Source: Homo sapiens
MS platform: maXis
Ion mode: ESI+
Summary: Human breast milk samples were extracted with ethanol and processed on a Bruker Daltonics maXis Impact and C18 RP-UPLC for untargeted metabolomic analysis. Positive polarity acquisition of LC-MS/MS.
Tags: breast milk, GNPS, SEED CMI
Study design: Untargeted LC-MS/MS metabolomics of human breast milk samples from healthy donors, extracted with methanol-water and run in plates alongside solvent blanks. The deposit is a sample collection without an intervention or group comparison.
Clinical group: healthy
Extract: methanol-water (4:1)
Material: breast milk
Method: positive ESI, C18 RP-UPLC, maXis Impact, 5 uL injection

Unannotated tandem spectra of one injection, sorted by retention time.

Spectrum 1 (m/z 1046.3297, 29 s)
163.059:39 325.113:57 343.123:37 362.097:999 363.100:66 364.094:31 365.105:144 533.153:474 533.656:172 534.157:72

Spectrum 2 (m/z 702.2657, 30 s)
127.039:44 145.050:133 163.060:357 272.065:72 281.070:53 325.112:121 353.092:148 362.096:999 363.100:78 365.105:110

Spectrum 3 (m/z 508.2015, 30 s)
103.055:54 120.081:999 120.118:34 131.048:48 145.050:34 149.056:84 166.085:704 167.091:67 365.105:102

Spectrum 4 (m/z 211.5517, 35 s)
97.030:396 98.975:999 110.013:160 110.977:310 116.986:177 134.996:205 146.994:237 158.997:179 165.005:207 179.023:333

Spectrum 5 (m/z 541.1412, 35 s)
127.037:142 145.049:280 277.001:999 288.999:150 295.010:206 307.009:151 337.024:266 365.101:135 379.031:398 397.045:468

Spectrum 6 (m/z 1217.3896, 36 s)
325.116:133 362.097:999 363.102:89 365.106:93 366.139:71 533.154:783 533.657:273 534.163:114 534.658:60 704.211:79

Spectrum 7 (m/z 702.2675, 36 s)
145.049:121 163.060:361 272.065:89 281.071:68 325.113:160 343.123:39 353.091:160 362.096:999 363.102:67 365.106:104

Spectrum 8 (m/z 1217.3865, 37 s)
204.084:78 343.125:82 362.096:999 363.099:79 365.106:84 533.156:961 533.658:375 534.155:130 704.219:105 704.714:66

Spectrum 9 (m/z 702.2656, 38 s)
145.049:141 163.059:373 272.064:100 281.068:79 325.112:149 344.087:44 353.093:156 362.096:999 363.098:68 365.104:131

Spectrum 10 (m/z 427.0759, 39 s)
158.997:163 185.013:203 189.009:217 201.007:158 213.006:187 219.017:371 237.028:233 261.028:840 279.038:999 297.053:152

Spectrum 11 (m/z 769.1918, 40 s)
261.026:130 279.038:200 307.037:153 321.049:638 427.075:519 483.103:999 484.106:150 603.142:349 604.149:125 622.028:222

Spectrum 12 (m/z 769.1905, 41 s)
261.026:125 279.037:415 307.032:117 321.048:367 365.106:102 427.077:349 483.103:999 484.110:128 603.163:116 604.154:124

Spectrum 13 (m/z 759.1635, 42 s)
261.029:222 279.042:518 321.050:524 417.048:467 419.057:140 435.063:326 437.060:129 483.101:999 603.140:470 604.147:142

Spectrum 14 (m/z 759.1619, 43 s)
261.029:181 279.038:575 321.052:503 417.042:260 435.056:417 437.054:264 483.101:999 484.105:238 603.146:697 604.150:160

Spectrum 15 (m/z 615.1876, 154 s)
301.070:110 333.021:40 337.105:999 338.107:125 340.966:48 434.844:35 491.893:33

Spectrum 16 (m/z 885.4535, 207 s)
175.117:144 226.123:338 272.172:999 273.169:116 339.199:123 397.210:123 413.249:116 642.346:129 642.691:111 851.923:127

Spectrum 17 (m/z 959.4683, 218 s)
171.113:36 183.149:262 189.120:66 211.145:247 212.146:108 258.121:37 286.175:999 385.243:55 858.906:77 887.928:40

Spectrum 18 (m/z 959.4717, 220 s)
183.149:153 189.128:52 211.144:197 286.176:999 287.178:83 337.104:80 531.957:53 837.044:53 858.394:60 859.390:52

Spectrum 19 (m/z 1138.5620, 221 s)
183.144:129 197.126:108 211.148:301 211.174:78 212.146:73 261.164:91 286.177:999 287.176:100 310.208:123 1134.582:79

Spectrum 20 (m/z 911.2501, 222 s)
120.083:127 183.150:255 189.120:72 211.151:85 233.165:153 240.141:65 241.140:69 261.163:114 286.176:999 287.179:151

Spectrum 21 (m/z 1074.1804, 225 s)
183.151:127 211.144:151 286.176:999 287.180:197 385.248:147 812.366:71 902.400:95 940.113:117 979.131:81 979.458:103

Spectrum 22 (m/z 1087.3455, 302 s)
169.094:354 169.130:315 183.149:745 211.143:775 226.118:999 410.242:256 436.256:388 453.247:494 624.371:265 716.354:348

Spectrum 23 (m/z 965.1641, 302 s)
136.075:164 169.133:162 183.147:301 198.122:271 211.145:326 226.119:999 245.125:164 261.122:163 268.163:149 323.171:200

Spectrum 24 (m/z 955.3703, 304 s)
101.070:207 183.148:255 211.145:300 226.118:999 323.171:177 410.241:186 500.284:178 624.378:182 629.329:197 716.358:171

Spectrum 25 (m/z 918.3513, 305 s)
115.085:203 183.149:507 198.123:259 211.144:477 226.118:999 227.124:205 323.171:211 354.178:171 436.255:161 453.242:206

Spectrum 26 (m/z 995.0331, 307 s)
183.148:340 211.143:481 217.133:238 226.117:999 268.167:272 323.169:286 340.166:299 354.181:282 453.249:285 629.333:238

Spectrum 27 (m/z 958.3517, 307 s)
110.071:225 115.088:278 183.148:547 211.143:402 226.118:999 327.165:216 340.162:273 436.256:249 473.240:211 716.355:282

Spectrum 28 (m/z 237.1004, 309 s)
109.071:21 119.001:20 128.985:22 165.015:22 180.077:20 183.071:199 200.071:22 201.077:86 219.091:185 237.100:999

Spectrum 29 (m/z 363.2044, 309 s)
183.067:67 201.076:103 219.090:96 220.089:63 237.100:999 238.102:68 255.110:102

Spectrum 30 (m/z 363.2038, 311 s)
154.021:52 163.075:51 183.069:73 201.084:88 219.092:330 235.111:56 237.044:53 237.100:999 238.103:203 255.115:130
